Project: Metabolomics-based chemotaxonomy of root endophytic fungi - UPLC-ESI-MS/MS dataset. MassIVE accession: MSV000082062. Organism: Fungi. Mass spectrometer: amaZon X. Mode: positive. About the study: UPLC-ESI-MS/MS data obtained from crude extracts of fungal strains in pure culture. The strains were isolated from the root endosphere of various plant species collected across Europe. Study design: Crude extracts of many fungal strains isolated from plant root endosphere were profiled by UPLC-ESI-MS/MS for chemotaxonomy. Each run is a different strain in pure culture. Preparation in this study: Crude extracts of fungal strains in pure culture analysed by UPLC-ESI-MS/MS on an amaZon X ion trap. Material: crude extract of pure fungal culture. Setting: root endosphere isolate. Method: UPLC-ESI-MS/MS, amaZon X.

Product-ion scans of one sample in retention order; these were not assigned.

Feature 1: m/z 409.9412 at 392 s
(170.0578,752) (193.1073,116) (195.0835,183) (198.0577,999) (216.0750,146) (373.9606,94) (390.1616,250) (391.2534,133) (392.1500,392) (393.1079,132)

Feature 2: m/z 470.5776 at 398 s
(226.1204,112) (244.0735,174) (254.0632,151) (264.0946,114) (282.0664,201) (300.0978,421) (301.1231,94) (434.2234,179) (452.2272,999) (453.2192,230)

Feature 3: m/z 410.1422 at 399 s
(170.0719,654) (171.0685,98) (198.0504,889) (199.0979,73) (312.1318,170) (357.1510,121) (366.0914,269) (375.1562,157) (392.1170,999) (393.1052,117)

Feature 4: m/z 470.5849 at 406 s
(244.0934,51) (254.1046,47) (300.1022,112) (434.1875,999) (435.1607,240) (452.2106,297) (453.1651,139) (462.1531,82)

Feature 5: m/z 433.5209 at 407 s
(123.1109,202) (170.1035,999) (173.1428,175) (177.1324,183) (191.1573,282) (198.0898,569) (219.1118,425) (345.1576,366) (374.1142,180) (416.1805,142)

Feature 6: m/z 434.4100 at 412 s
(123.1203,201) (170.0924,999) (173.0683,261) (175.0362,120) (177.0973,165) (191.0669,242) (198.0564,558) (219.0763,474) (220.1159,139) (374.1523,275)

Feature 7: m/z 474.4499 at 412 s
(237.0428,272) (303.1826,515) (334.1127,206) (341.2001,206) (359.1660,999) (360.1458,323) (361.2615,81) (385.1260,156) (456.1849,739) (457.2617,190)

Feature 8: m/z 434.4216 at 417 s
(123.0890,228) (170.0570,999) (177.0872,177) (191.1375,326) (198.0669,579) (219.0944,532) (345.1659,306) (346.2086,174) (374.1346,275) (416.2008,172)

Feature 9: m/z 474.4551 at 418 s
(237.1155,209) (303.1908,407) (304.1942,78) (334.1446,110) (341.1677,103) (343.1694,99) (359.1662,999) (360.1748,223) (456.1863,545) (457.1993,138)

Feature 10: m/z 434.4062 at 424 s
(170.0788,537) (173.1602,388) (191.1623,422) (198.0723,485) (219.1150,999) (345.1967,549) (346.1306,485) (374.0542,968) (374.2394,459) (392.1987,311)

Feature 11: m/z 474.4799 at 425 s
(236.0835,104) (237.1008,221) (303.1560,540) (304.0983,118) (341.1907,116) (359.1729,999) (360.1860,278) (385.1086,63) (456.1111,354) (457.1920,143)

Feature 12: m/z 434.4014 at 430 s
(170.0879,539) (177.1202,279) (191.1023,341) (198.0845,457) (219.1033,675) (345.1429,550) (346.1659,257) (374.1295,999) (392.1367,456) (416.2077,400)

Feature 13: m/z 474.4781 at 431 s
(236.0694,70) (237.0422,158) (303.1605,505) (304.1660,97) (334.0945,94) (341.2886,67) (359.1951,999) (360.1868,228) (456.1952,417) (457.1934,112)

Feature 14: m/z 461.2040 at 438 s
(267.1878,398) (269.1736,668) (285.1768,999) (313.2109,372) (327.2340,472) (337.1322,424) (345.1727,841) (425.2354,498) (441.1948,357) (443.2440,468)

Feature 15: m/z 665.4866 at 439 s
(515.1780,795) (516.1891,262) (533.1803,343) (534.1331,103) (567.6158,55) (608.3881,66) (620.1888,77) (646.3782,90) (647.2034,999) (648.2236,216)

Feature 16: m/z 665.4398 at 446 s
(515.2009,578) (516.1295,244) (533.1422,246) (534.1714,125) (551.2598,201) (607.3188,331) (608.3214,236) (646.2453,277) (647.1726,999) (648.1642,490)

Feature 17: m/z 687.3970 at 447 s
(412.1886,999) (458.1011,386) (504.9602,362) (542.1641,399) (555.1859,711) (650.0993,493) (652.1456,350) (668.2603,593) (669.1586,574) (670.2849,678)

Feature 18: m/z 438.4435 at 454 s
(170.0515,185) (198.0722,172) (205.1360,117) (216.0828,49) (420.1709,999) (421.1609,165)

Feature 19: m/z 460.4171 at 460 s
(289.1921,132) (345.2003,999) (346.2158,185)

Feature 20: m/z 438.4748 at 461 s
(170.0568,78) (198.0524,131) (205.0923,104) (419.1999,96) (420.1465,999) (421.1980,114)

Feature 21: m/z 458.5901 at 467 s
(287.2167,162) (288.1797,42) (343.2123,999) (344.2173,249)

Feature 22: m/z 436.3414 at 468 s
(170.0782,453) (185.1198,55) (193.1000,94) (198.0507,471) (203.1644,105) (204.0710,49) (221.1364,254) (417.3164,53) (418.2162,999) (419.1992,148)

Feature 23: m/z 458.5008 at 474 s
(237.0662,161) (287.1690,148) (333.1548,92) (343.1946,995) (344.2393,186) (345.2098,868) (414.1838,999) (415.2013,304) (440.2140,105) (441.2037,97)

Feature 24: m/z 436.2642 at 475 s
(170.1223,878) (198.0757,999) (203.1042,148) (219.0976,168) (221.1200,424) (391.8013,181) (392.1516,372) (416.1634,142) (417.1602,440) (418.1860,634)

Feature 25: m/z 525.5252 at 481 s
(299.0647,606) (300.1174,285) (338.1256,220) (356.1126,369) (465.1886,999) (466.2438,292) (506.1605,332) (507.1463,335) (508.2349,855) (509.2626,279)

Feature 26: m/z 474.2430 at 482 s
(237.0575,220) (303.1857,348) (345.1930,287) (359.2039,999) (360.2201,298) (412.1258,241) (454.1875,356) (455.1860,202) (456.1538,614) (457.2082,250)

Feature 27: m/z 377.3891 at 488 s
(157.1153,148) (181.0427,999) (219.0942,855) (220.0464,253) (278.9338,166) (339.9420,165) (358.2323,165) (359.2327,950) (360.1758,225) (361.0352,197)

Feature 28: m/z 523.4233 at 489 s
(360.1975,198) (376.1703,162) (399.1463,91) (410.1272,494) (411.1402,133) (424.1637,417) (425.1776,102) (478.1946,166) (495.2003,999) (496.2275,213)

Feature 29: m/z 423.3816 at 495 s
(195.1386,183) (223.0410,353) (265.9279,187) (295.1249,999) (296.1946,227) (351.1158,712) (351.9583,175) (369.1471,880) (370.0987,172) (405.2623,180)

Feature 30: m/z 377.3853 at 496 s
(161.1714,374) (181.0330,716) (219.0683,999) (277.1190,566) (287.1602,310) (289.3057,320) (320.1898,343) (331.1641,371) (358.3238,498) (359.1902,967)

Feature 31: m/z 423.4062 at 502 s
(195.0455,275) (251.1355,565) (272.1158,137) (277.0256,185) (324.3822,999) (325.3883,450) (353.2970,155) (404.2942,381) (405.2935,425) (406.2047,238)

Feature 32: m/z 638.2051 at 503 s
(232.1347,218) (260.0791,121) (375.1793,999) (376.1654,290) (379.1705,156) (410.1304,112) (493.1953,310) (494.1713,118) (522.1799,134) (608.2609,130)

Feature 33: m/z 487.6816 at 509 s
(191.1264,363) (209.1360,946) (210.1248,148) (243.0352,128) (423.2028,360) (433.1668,406) (434.1569,137) (451.1416,999) (452.1430,235) (469.1134,644)

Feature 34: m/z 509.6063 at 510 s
(249.0429,167) (264.9876,136) (283.0307,419) (284.0501,65) (285.0804,47) (353.0673,145) (447.1128,102) (491.1445,999) (492.1511,269) (493.0426,58)

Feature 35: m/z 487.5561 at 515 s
(191.0876,362) (209.0612,999) (210.1054,183) (423.1638,408) (433.2000,384) (450.6731,144) (451.1593,904) (452.1240,298) (469.1354,639) (470.0813,136)

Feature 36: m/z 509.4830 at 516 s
(249.0100,145) (265.0267,109) (282.9927,345) (284.0646,118) (435.6783,200) (447.0076,124) (448.1371,204) (491.0688,999) (491.2793,108) (492.1930,218)

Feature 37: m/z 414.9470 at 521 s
(119.1129,999) (133.1030,145) (237.0420,300) (247.0076,153) (277.0242,108) (295.0519,259) (299.1577,641) (300.1719,177) (343.1538,147) (397.1707,120)

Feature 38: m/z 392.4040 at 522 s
(149.1515,79) (170.1076,978) (170.8763,47) (171.0982,57) (177.1419,136) (198.0762,999) (199.1156,73) (216.0830,98) (275.1247,49)

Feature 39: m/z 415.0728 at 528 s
(119.1094,299) (133.0635,81) (237.0622,155) (276.9572,41) (295.1241,99) (299.1400,999) (300.1499,215) (333.1629,50) (343.0956,170) (397.0983,59)

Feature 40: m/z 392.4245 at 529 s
(170.0771,999) (177.0795,266) (198.0872,913) (216.1024,198) (270.1034,113) (303.1682,227) (322.1207,133) (348.1251,234) (350.2379,103) (374.1630,222)

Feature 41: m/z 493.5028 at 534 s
(219.1655,81) (295.1320,80) (301.2051,87) (346.1418,307) (347.1331,74) (394.1422,834) (395.1035,214) (448.2433,191) (465.2241,999) (466.2451,279)

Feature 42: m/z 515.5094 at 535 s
(190.9903,78) (255.1156,102) (301.0553,88) (374.1157,108) (396.1953,86) (425.0219,116) (471.1323,91) (483.1488,130) (487.2065,999) (488.2085,349)

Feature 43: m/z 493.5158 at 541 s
(295.1568,66) (301.2042,93) (346.1364,270) (347.1641,76) (394.1357,791) (395.1507,131) (448.2376,169) (449.2119,83) (465.2146,999) (466.2292,302)

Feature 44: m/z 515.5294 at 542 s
(335.0867,196) (452.2418,202) (471.1900,197) (487.1870,999) (496.2587,252) (497.2263,452) (497.6709,251) (498.2262,673) (499.1985,264) (505.8126,264)

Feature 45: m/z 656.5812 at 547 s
(395.1274,999) (396.1400,233) (413.2031,103) (509.1623,511) (510.2004,104) (524.1356,103) (570.1308,557) (571.1486,111)

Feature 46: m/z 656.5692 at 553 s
(395.1324,999) (396.1107,234) (413.1366,134) (509.1888,531) (510.2103,149) (524.1402,129) (570.1470,540) (571.1170,168)

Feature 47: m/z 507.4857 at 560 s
(315.1741,63) (360.1704,411) (361.1222,99) (394.1602,474) (395.1656,159) (408.1401,472) (409.1638,175) (462.2612,163) (479.2246,999) (480.2103,212)

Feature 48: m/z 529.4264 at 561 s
(410.1747,219) (431.3656,84) (485.1087,91) (487.2351,97) (493.0219,84) (497.2719,88) (501.2314,999) (502.2137,243) (505.1162,104) (511.1003,93)

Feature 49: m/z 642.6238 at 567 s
(249.1052,69) (363.1887,68) (381.1739,999) (382.1451,257) (399.1947,93) (495.2063,361) (496.2116,92) (510.2061,173) (556.1477,169) (557.1452,56)

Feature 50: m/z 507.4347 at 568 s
(360.1428,393) (361.1864,143) (394.1252,542) (395.1316,155) (396.0390,115) (408.1750,488) (462.1506,115) (479.2431,999) (480.2144,251) (489.1280,248)

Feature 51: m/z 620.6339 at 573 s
(232.0400,356) (242.1038,293) (359.1318,316) (379.2117,947) (380.2049,175) (410.1138,468) (411.0946,178) (493.2026,501) (592.2212,999) (593.1335,243)

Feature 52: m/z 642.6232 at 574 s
(249.0198,53) (363.1244,81) (381.1532,999) (382.1150,192) (399.1722,88) (495.1643,395) (496.1856,78) (510.1977,160) (556.1340,198) (557.1564,59)

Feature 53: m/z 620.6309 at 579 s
(232.0860,307) (242.1075,207) (260.0728,209) (359.2111,370) (379.1829,931) (410.1240,356) (493.2015,525) (592.2583,999) (593.2336,346) (602.2089,263)

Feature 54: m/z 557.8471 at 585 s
(401.3047,122) (409.3047,152) (433.3549,118) (473.3255,155) (487.3551,116) (503.3643,187) (521.4435,697) (522.3868,323) (539.4222,999) (540.3739,281)

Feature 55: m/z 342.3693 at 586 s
(155.1582,271) (184.1992,175) (186.2066,999) (202.1881,114) (240.1973,45) (324.3727,53)

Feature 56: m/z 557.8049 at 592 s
(461.1711,44) (520.1447,147) (521.1651,92) (538.1397,999) (539.1423,333) (540.1950,83) (541.2795,54)

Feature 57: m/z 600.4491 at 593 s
(287.1141,185) (344.1356,135) (414.2020,97) (456.1994,999) (457.1768,202) (472.2100,243) (473.1621,222) (474.1694,399) (540.2233,687) (541.1995,173)

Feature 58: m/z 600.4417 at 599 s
(287.1496,249) (456.1605,999) (457.1839,240) (472.1379,299) (473.1659,389) (474.1945,621) (540.1913,975) (541.2881,222) (582.4161,537) (583.4025,531)

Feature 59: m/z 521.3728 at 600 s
(160.0250,141) (448.3318,117) (462.2039,45) (502.3797,53) (504.2814,77) (506.1394,999) (507.1194,291) (508.1538,47)

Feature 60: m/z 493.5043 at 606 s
(233.1353,249) (265.0422,493) (267.0767,556) (283.0340,999) (337.0067,210) (465.2530,169) (474.3011,178) (475.1230,937) (476.2147,211) (477.2374,290)
